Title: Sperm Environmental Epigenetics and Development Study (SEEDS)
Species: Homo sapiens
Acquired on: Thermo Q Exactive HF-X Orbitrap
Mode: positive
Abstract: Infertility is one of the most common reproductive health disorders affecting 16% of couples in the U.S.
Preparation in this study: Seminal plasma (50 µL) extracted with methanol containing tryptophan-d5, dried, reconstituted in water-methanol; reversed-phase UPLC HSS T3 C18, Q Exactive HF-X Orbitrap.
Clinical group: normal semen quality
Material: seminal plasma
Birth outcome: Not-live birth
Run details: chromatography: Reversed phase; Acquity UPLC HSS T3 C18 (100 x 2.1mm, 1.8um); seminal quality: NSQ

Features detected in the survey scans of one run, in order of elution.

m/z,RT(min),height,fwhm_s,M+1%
776.9904,6.83,1.0e7,5,-
647.3257,6.83,9.2e6,5,67
647.4927,6.83,9.0e6,5,-
776.3906,6.83,5.8e6,6,75
777.1909,6.83,5.2e6,8,-
555.1375,6.83,4.9e6,5,-
647.1587,6.83,4.7e6,5,-
554.9944,6.83,4.3e6,5,-
555.2808,6.83,3.8e6,5,-
647.8269,6.83,3.8e6,5,-
554.8510,6.83,2.8e6,5,-
143.0340,6.83,1.1e6,127,-
128.1071,6.83,6.6e5,16,-
339.1777,6.86,8.0e6,6,-
245.1536,6.86,5.2e6,6,-
263.1640,6.86,4.4e6,5,-
486.7803,6.86,3.2e6,11,-
486.5288,6.86,2.9e6,13,66
740.8772,6.86,9.9e5,21,-
592.9030,6.86,7.1e5,11,-
593.1042,6.86,7.0e5,17,-
688.0837,6.88,7.9e6,6,-
688.3342,6.88,5.7e6,6,-
479.3117,6.88,2.6e6,16,-
337.1620,6.88,1.7e6,5,-
231.1542,6.88,1.3e6,10,-
740.6254,6.88,1.2e6,17,73
279.1590,6.88,1.1e6,5,-
759.3716,6.88,7.9e5,17,-
759.6230,6.88,6.8e5,16,-
592.7017,6.88,5.9e5,14,-
173.0289,6.91,2.0e7,8,-
139.0730,6.91,2.0e7,8,-
118.1226,6.91,1.8e7,22,-
604.8031,6.91,1.0e6,24,-
604.5524,6.91,1.0e6,14,-
271.1151,6.91,6.7e5,14,-
215.1254,6.94,9.2e6,6,8
741.3799,6.94,9.4e5,16,-
690.8601,6.96,2.2e7,5,-
211.0940,6.96,1.1e6,27,-
199.0941,6.96,5.9e5,13,-
169.0835,6.99,4.7e6,5,-
820.4136,6.99,2.6e6,6,-
129.0911,6.99,2.4e6,6,-
758.8690,6.99,9.1e5,14,-
87.0805,7.02,9.4e6,451,-
300.2167,7.02,3.9e6,5,-
486.2763,7.02,3.5e6,5,-
486.0257,7.02,3.2e6,8,-
321.1669,7.02,1.3e6,5,-
759.1204,7.02,9.6e5,16,-
605.0553,7.02,9.3e5,21,73
677.5833,7.02,7.1e5,9,-
508.3018,7.04,2.2e7,6,-
848.4218,7.04,1.7e7,5,129
272.1854,7.04,2.3e6,11,-
501.0328,7.04,1.3e6,13,-
500.5297,7.04,1.0e6,10,-
302.1960,7.04,7.8e5,6,-
677.8348,7.04,6.6e5,19,-
517.7490,7.09,6.7e6,5,-
317.1358,7.09,2.0e6,5,-
504.2707,7.09,1.3e6,6,-
111.0441,7.09,6.0e5,23,-
193.0836,7.12,4.9e6,9,9
254.1624,7.12,3.0e6,6,-
486.7798,7.12,2.8e6,11,-
563.3078,7.12,2.2e6,5,-
487.0308,7.12,1.5e6,8,-
565.3237,7.12,9.7e5,6,-
171.1016,7.12,7.9e5,15,-
776.3865,7.14,7.1e6,4,73
578.0175,7.14,3.8e6,6,-
703.3589,7.14,3.1e6,6,134
656.7296,7.14,1.9e6,8,-
656.9300,7.14,1.8e6,6,-
820.6606,7.14,1.7e6,6,-
657.1305,7.14,1.4e6,6,-
173.0288,7.17,2.1e7,14,-
139.0730,7.17,2.0e7,15,-
163.9766,7.17,2.0e7,22,-
196.0029,7.17,1.4e7,25,-
590.2984,7.17,2.8e6,6,-
213.1096,7.17,2.0e6,6,-
241.1671,7.17,1.3e6,14,-
664.6922,7.17,7.2e5,19,-
506.2862,7.19,2.2e7,5,27
211.1440,7.19,6.1e6,11,-
232.1619,7.19,1.1e6,19,-
364.6983,7.19,9.9e5,9,-
621.7212,7.19,6.0e5,11,-
481.3273,7.22,3.5e6,16,27
255.1701,7.22,3.1e6,11,-
885.8587,7.25,2.0e7,6,-
632.7572,7.25,1.7e7,6,-
737.7153,7.25,1.6e7,6,-
749.5586,7.25,1.0e7,5,-
749.3916,7.25,8.4e6,5,111
479.2752,7.25,7.2e6,5,-
899.2694,7.25,6.9e6,5,-
642.6227,7.25,6.0e6,5,-
632.4709,7.25,5.7e6,5,-
749.8927,7.25,5.5e6,5,-
642.7658,7.25,5.4e6,5,-
899.0691,7.25,5.0e6,5,-
749.2245,7.25,4.3e6,5,35
642.4794,7.25,4.2e6,5,-
899.6706,7.25,4.0e6,5,-
642.9090,7.25,3.1e6,5,-
643.0526,7.25,2.2e6,5,-
946.8076,7.25,1.0e6,10,-
745.3867,7.27,1.6e7,6,-
894.2632,7.27,1.2e7,5,-
745.2197,7.27,1.2e7,6,114
894.4636,7.27,9.9e6,6,-
894.0626,7.27,9.8e6,5,16
745.7209,7.27,8.0e6,5,-
894.6643,7.27,6.8e6,5,-
639.0466,7.27,6.1e6,5,-
638.9034,7.27,5.1e6,5,-
745.0529,7.27,5.0e6,5,51
639.1900,7.27,4.9e6,5,-
894.8648,7.27,3.7e6,5,-
893.8626,7.27,3.4e6,6,-
639.3332,7.27,2.9e6,5,-
751.3916,7.27,1.1e6,6,96
751.5586,7.27,1.1e6,11,112
486.2730,7.27,9.4e5,6,-
901.4697,7.27,6.9e5,8,-
953.9788,7.30,7.5e6,6,99
661.3356,7.30,6.1e6,5,-
953.8118,7.30,4.7e6,6,210
479.3115,7.30,4.4e6,6,27
794.0030,7.30,2.9e6,5,-
818.1261,7.30,2.0e6,5,-
817.9826,7.30,1.9e6,5,-
953.6443,7.30,1.6e6,6,-
818.2688,7.30,1.2e6,5,-
817.6962,7.30,1.0e6,6,-
621.5213,7.30,6.2e5,28,-
606.5628,7.33,1.4e7,5,-
239.0889,7.33,8.7e6,6,-
878.2677,7.33,1.9e6,5,-
703.6878,7.33,1.7e6,8,99
217.1063,7.33,1.6e6,6,-
657.3688,7.33,1.1e6,11,53
636.3213,7.33,1.0e6,8,-
901.6703,7.33,1.0e6,14,-
590.0946,7.33,7.6e5,8,-
671.6206,7.33,6.7e5,10,-
671.8729,7.33,6.7e5,30,-
901.8708,7.33,5.9e5,16,-
365.1932,7.35,9.5e5,8,-
548.5472,7.35,8.8e5,13,-
105.0731,7.35,8.2e5,96,-
548.2965,7.35,8.1e5,13,-
194.1153,7.35,6.5e5,8,-
737.6171,7.35,6.3e5,8,-
173.0288,7.38,2.2e7,14,-
508.3020,7.38,1.3e7,5,-
408.2380,7.38,1.2e7,5,-
166.9849,7.38,1.1e7,36,-
226.1413,7.38,9.5e5,8,-
657.6200,7.38,9.4e5,16,-
392.1814,7.38,9.1e5,17,-
139.0730,7.41,2.1e7,11,-
163.9766,7.41,2.0e7,21,-
330.2274,7.41,3.2e6,6,-
271.1150,7.41,7.0e5,8,-
627.5818,7.43,2.9e6,10,-
627.3311,7.43,2.7e6,8,77
497.3224,7.43,2.6e6,8,-
225.1097,7.43,2.5e6,5,-
481.2910,7.46,1.5e7,5,-
624.9227,7.46,3.6e6,14,-
211.1441,7.46,3.4e6,6,-
625.1239,7.46,3.1e6,14,-
800.4002,7.46,2.8e6,6,120
780.9021,7.46,2.5e6,11,54
886.0561,7.46,2.3e6,11,-
565.3236,7.46,1.9e6,8,-
738.5480,7.46,1.8e6,11,-
520.9368,7.46,9.3e5,16,74
520.7693,7.46,7.6e5,8,90
627.9205,7.46,6.8e5,8,-
173.0288,7.49,2.2e7,22,-
139.0730,7.49,2.2e7,6,-
118.1226,7.49,1.8e7,27,-
134.9965,7.49,9.4e6,11,-
546.2597,7.49,8.9e6,6,60
624.7216,7.49,2.7e6,13,34
780.6504,7.49,1.9e6,6,91
624.5210,7.49,1.9e6,8,-
780.3998,7.49,1.4e6,13,-
241.0681,7.51,4.6e6,5,-
223.0940,7.51,6.2e5,41,-
410.2535,7.54,2.0e7,5,-
480.2591,7.54,1.6e7,8,-
330.2272,7.54,1.1e7,6,-
